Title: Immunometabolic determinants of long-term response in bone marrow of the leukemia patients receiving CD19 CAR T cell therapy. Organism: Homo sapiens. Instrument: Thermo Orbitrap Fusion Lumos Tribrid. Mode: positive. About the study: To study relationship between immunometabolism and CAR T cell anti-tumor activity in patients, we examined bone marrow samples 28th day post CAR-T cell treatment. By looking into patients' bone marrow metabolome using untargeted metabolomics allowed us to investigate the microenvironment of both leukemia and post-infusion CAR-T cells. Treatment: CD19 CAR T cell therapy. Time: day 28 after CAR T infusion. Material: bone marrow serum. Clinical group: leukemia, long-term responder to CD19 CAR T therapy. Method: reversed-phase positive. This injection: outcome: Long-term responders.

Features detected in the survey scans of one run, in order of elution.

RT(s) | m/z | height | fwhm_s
59 | 1088.1250 | 2.9e6 | 3
59 | 1020.1376 | 2.7e6 | 3
59 | 217.1048 | 2.4e6 | 10
59 | 1179.2758 | 2.2e6 | 4
59 | 516.9981 | 2.1e6 | 6
59 | 802.9635 | 2.0e6 | 5
59 | 584.9857 | 2.0e6 | 5
59 | 720.9605 | 1.8e6 | 5
59 | 1116.1116 | 1.7e6 | 4
59 | 677.9183 | 1.6e6 | 5
59 | 1043.1338 | 1.5e6 | 3
59 | 788.9473 | 1.5e6 | 6
59 | 820.9009 | 1.4e6 | 4
59 | 711.9120 | 1.4e6 | 5
59 | 643.9246 | 1.4e6 | 4
59 | 745.9057 | 1.4e6 | 5
59 | 888.8880 | 1.3e6 | 4
59 | 813.8931 | 1.3e6 | 4
59 | 847.8862 | 1.3e6 | 5
59 | 1156.4465 | 1.3e6 | 3
59 | 990.8690 | 1.3e6 | 5
59 | 261.1309 | 1.2e6 | 10
59 | 616.9390 | 1.2e6 | 6
59 | 915.8725 | 1.1e6 | 4
59 | 1017.8559 | 1.1e6 | 4
59 | 582.9455 | 1.1e6 | 4
59 | 395.0390 | 1.0e6 | 6
59 | 934.8127 | 9.1e5 | 3
59 | 757.8506 | 8.9e5 | 5
59 | 1246.7614 | 5.1e6 | 4
59 | 601.3843 | 5.1e6 | 5
59 | 178.2887 | 4.7e6 | 4
59 | 1077.2950 | 4.2e6 | 3
59 | 1314.7486 | 4.2e6 | 3
59 | 1065.4620 | 3.0e6 | 3
59 | 997.4755 | 2.8e6 | 3
59 | 567.3904 | 2.7e6 | 5
59 | 1254.7483 | 2.5e6 | 3
59 | 1348.7409 | 2.5e6 | 3
59 | 1220.7552 | 2.5e6 | 4
59 | 1382.7358 | 2.3e6 | 3
59 | 1002.7996 | 2.3e6 | 3
59 | 313.0362 | 2.3e6 | 7
59 | 1070.7868 | 2.3e6 | 4
59 | 1017.2951 | 2.2e6 | 4
59 | 1138.7748 | 2.2e6 | 3
59 | 1093.4497 | 2.2e6 | 3
59 | 952.1496 | 2.2e6 | 3
59 | 1288.7420 | 2.2e6 | 3
59 | 1025.4622 | 2.1e6 | 4
59 | 1119.2763 | 2.1e6 | 3
59 | 752.9131 | 1.8e6 | 5
59 | 922.8821 | 1.8e6 | 3
59 | 1093.7802 | 1.7e6 | 3
59 | 1206.7600 | 1.6e6 | 2
59 | 652.9730 | 1.5e6 | 6
59 | 975.1478 | 1.5e6 | 3
59 | 870.9504 | 1.3e6 | 5
59 | 1416.7279 | 1.3e6 | 3
59 | 1184.0985 | 1.3e6 | 4
59 | 956.8759 | 1.3e6 | 4
59 | 912.1500 | 1.1e6 | 4
59 | 195.0992 | 1.1e6 | 8
59 | 135.0028 | 1.1e6 | 7
59 | 938.9380 | 1.1e6 | 3
59 | 171.0628 | 9.9e5 | 10
59 | 985.4617 | 9.8e5 | 4
59 | 575.9373 | 9.4e5 | 4
59 | 245.0998 | 8.6e5 | 10
59 | 1292.0851 | 8.6e5 | 4
59 | 1269.7576 | 8.2e5 | 5
59 | 992.7865 | 8.2e5 | 5
60 | 1009.3083 | 5.6e6 | 4
60 | 1212.7668 | 5.2e6 | 4
60 | 155.0791 | 5.2e6 | 6
60 | 752.8310 | 5.1e6 | 3
60 | 1118.7738 | 4.9e6 | 5
60 | 1043.3014 | 4.7e6 | 4
60 | 1084.7802 | 4.4e6 | 5
60 | 745.3462 | 4.4e6 | 4
60 | 847.3267 | 4.2e6 | 4
60 | 574.8756 | 4.2e6 | 5
60 | 813.3330 | 4.1e6 | 4
60 | 779.3394 | 4.1e6 | 4
60 | 881.3204 | 3.9e6 | 3
60 | 711.3522 | 3.8e6 | 4
60 | 1058.7740 | 3.8e6 | 4
60 | 677.3586 | 3.7e6 | 4
60 | 820.8188 | 3.6e6 | 4
60 | 1111.2887 | 3.5e6 | 4
60 | 1280.7541 | 3.5e6 | 4
60 | 1145.2817 | 3.4e6 | 4
60 | 684.8437 | 3.4e6 | 5
60 | 915.3140 | 3.2e6 | 5
60 | 949.3077 | 3.2e6 | 4
60 | 983.3013 | 3.2e6 | 3
60 | 531.0137 | 3.1e6 | 6
60 | 1126.7607 | 3.0e6 | 3
60 | 888.8057 | 3.0e6 | 4
60 | 1186.7609 | 3.0e6 | 3
